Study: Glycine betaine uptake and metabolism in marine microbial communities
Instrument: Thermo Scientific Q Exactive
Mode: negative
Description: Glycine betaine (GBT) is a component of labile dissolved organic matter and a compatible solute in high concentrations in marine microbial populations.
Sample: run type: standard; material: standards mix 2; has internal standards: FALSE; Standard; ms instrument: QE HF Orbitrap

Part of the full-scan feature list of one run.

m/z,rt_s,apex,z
61.0270,266,3.4e5,-
61.0359,266,2.5e5,-
61.0103,266,1.6e5,-
61.0030,267,3.6e5,-
129.0911,267,1.6e5,-
87.0076,267,1.4e5,-
115.0390,268,6.9e5,-
89.0232,268,1.5e5,-
123.0271,269,1.9e5,-
110.9912,270,6.7e5,-
60.9797,270,3.0e5,-
154.0866,270,1.5e5,-
336.3277,270,1.2e5,-
438.8079,271,2.3e5,-
445.6424,272,2.8e5,-
275.9754,272,1.5e5,-
440.8059,272,1.3e5,-
327.9070,272,5.0e5,-
240.9822,272,4.7e5,-
60.9734,272,2.2e5,-
148.9882,272,1.4e5,-
114.0186,272,1.2e5,-
227.8302,273,5.7e5,-
299.8755,273,5.3e5,-
337.7404,273,3.6e5,-
217.8357,273,3.5e5,-
103.9978,273,1.7e5,-
648.2517,273,1.5e5,-
109.9948,273,1.4e5,-
258.8910,273,9.7e4,-
315.8704,274,5.3e5,-
254.8176,274,2.5e5,-
224.8356,274,2.3e5,-
134.0351,274,2.3e5,-
213.0731,274,1.7e5,-
498.8363,274,1.4e5,-
444.6438,275,1.7e5,-
76.9688,275,1.6e5,-
380.7144,276,2.3e5,-
120.0556,276,2.1e5,-
163.0617,276,2.1e5,-
150.0665,276,2.0e5,-
171.0667,276,1.9e5,-
136.0506,276,1.8e5,-
228.0493,276,1.8e5,-
138.0663,276,1.4e5,-
312.8710,277,1.7e5,-
118.0400,278,1.8e5,-
105.0447,278,1.6e5,-
164.1074,278,1.3e5,-
154.0866,280,1.1e5,-
443.6441,282,6.3e5,-
60.9736,283,1.9e5,-
211.8823,284,4.5e5,-
193.9736,284,1.8e5,-
88.0029,284,1.5e5,-
109.9409,284,9.2e4,-
190.0505,285,9.4e4,-
136.0336,286,1.3e5,-
254.9536,286,1.1e5,-
61.0099,287,1.6e5,-
110.0349,288,9.7e4,-
116.0425,288,9.0e4,-
146.9651,289,2.2e5,-
87.0076,289,1.5e5,-
76.9688,289,1.2e5,-
91.0290,290,5.2e5,-
120.0557,290,4.4e5,-
215.0739,291,1.3e5,-
61.9983,292,2.7e5,-
152.0378,293,1.9e5,-
61.0269,294,2.9e5,-
228.9316,294,1.9e5,-
228.0417,295,2.4e5,-
172.0397,295,2.2e5,-
103.9978,295,1.8e5,-
88.0392,296,1.1e5,-
122.9665,297,1.6e5,-
194.9054,297,1.6e5,-
61.0046,298,2.4e5,-
162.9593,298,1.9e5,-
111.0553,298,1.8e5,-
114.0186,298,1.2e5,-
184.0070,298,9.5e4,-
145.0511,299,6.0e5,-
91.0290,299,5.7e5,-
120.0556,299,4.6e5,-
92.0242,299,4.5e5,-
123.0553,299,4.2e5,-
82.0287,299,3.8e5,-
134.0350,299,3.6e5,-
86.0236,299,3.3e5,-
150.0664,299,3.0e5,-
68.0130,299,2.9e5,-
133.0510,299,2.9e5,-
148.0507,299,2.8e5,-
171.0668,299,2.8e5,-
121.0509,299,2.7e5,-
147.0666,299,2.6e5,-
65.0134,299,2.5e5,-
163.0617,299,2.4e5,-
136.0507,299,2.2e5,-
105.0447,299,2.2e5,-
138.0662,299,2.1e5,-
130.0401,299,2.0e5,-
159.0667,299,2.0e5,-
122.0349,299,1.9e5,-
187.0610,299,1.3e5,-
118.9259,299,1.1e5,-
60.8695,300,6.9e5,-
61.9984,300,2.0e5,-
72.0079,300,1.2e5,-
61.0101,301,1.9e5,-
131.0353,302,1.9e5,-
124.0506,302,1.5e5,-
329.0855,303,2.1e5,-
250.9956,303,1.5e5,-
60.9743,303,1.4e5,-
188.9388,304,1.5e5,-
96.0080,304,1.2e5,-
177.0775,304,1.0e5,-
82.0399,305,3.9e5,-
61.0269,305,3.2e5,-
61.0045,305,3.0e5,-
61.0359,305,2.4e5,-
214.0804,305,1.3e5,-
117.9276,306,3.5e5,-
60.9735,306,1.9e5,-
228.0388,306,1.4e5,-
227.9922,307,2.0e5,-
100.0029,307,1.5e5,-
129.0911,308,1.4e5,-
103.0275,308,1.1e5,-
187.9994,309,5.4e5,-
134.8937,309,1.3e5,-
118.0399,310,3.0e5,-
61.0272,310,2.8e5,-
293.9646,310,1.8e5,-
377.0074,310,1.2e5,-
99.9247,311,1.9e5,-
239.1399,311,1.3e5,-
281.2489,312,1.2e5,-
455.0976,313,1.7e5,-
355.0256,313,3.8e5,-
106.9797,313,8.5e4,-
135.0434,315,2.5e5,-
128.0343,315,1.3e5,-
60.9671,316,5.5e5,-
148.0619,316,1.1e5,-
433.1150,317,3.7e5,-
88.0028,317,1.5e5,-
60.9784,319,2.8e5,-
137.9396,320,4.8e5,-
60.9801,320,2.6e5,-
61.9982,320,2.1e5,-
167.0168,320,1.6e5,-
154.0865,321,1.3e5,-
118.9258,321,1.0e5,-
266.0897,322,6.8e5,-
145.0510,322,4.5e5,-
533.1868,322,2.1e5,-
350.0723,322,1.7e5,-
105.0447,323,3.3e5,-
118.0401,323,3.2e5,-
171.0670,323,3.1e5,-
123.0554,323,2.0e5,-
76.9688,323,1.5e5,-
60.8695,324,6.5e5,-
288.0718,325,4.5e5,-
281.2488,325,1.5e5,-
328.0644,326,2.1e5,-
123.9011,327,1.6e5,-
132.0557,329,6.8e5,-
92.0242,329,5.5e5,-
82.0399,329,5.0e5,-
163.0617,329,3.4e5,-
110.0349,329,3.1e5,-
136.0506,329,2.9e5,-
148.0508,329,2.5e5,-
129.0547,329,2.2e5,-
111.0553,329,2.0e5,-
124.0506,329,2.0e5,-
177.0776,329,1.7e5,-
198.0781,329,1.3e5,-
61.9983,330,2.1e5,-
174.0554,330,9.4e4,-
158.0075,336,1.8e5,-
122.9665,337,1.6e5,-
180.9575,337,1.2e5,-
130.0401,338,4.2e5,-
188.9388,338,2.1e5,-
194.9054,338,1.4e5,-
107.0240,338,1.3e5,-
146.0716,339,1.5e5,-
162.9594,340,2.3e5,-
166.9568,340,1.1e5,-
84.0079,342,2.5e5,-
87.0076,342,1.1e5,-
281.2486,342,8.6e4,-
60.9667,343,4.3e5,-
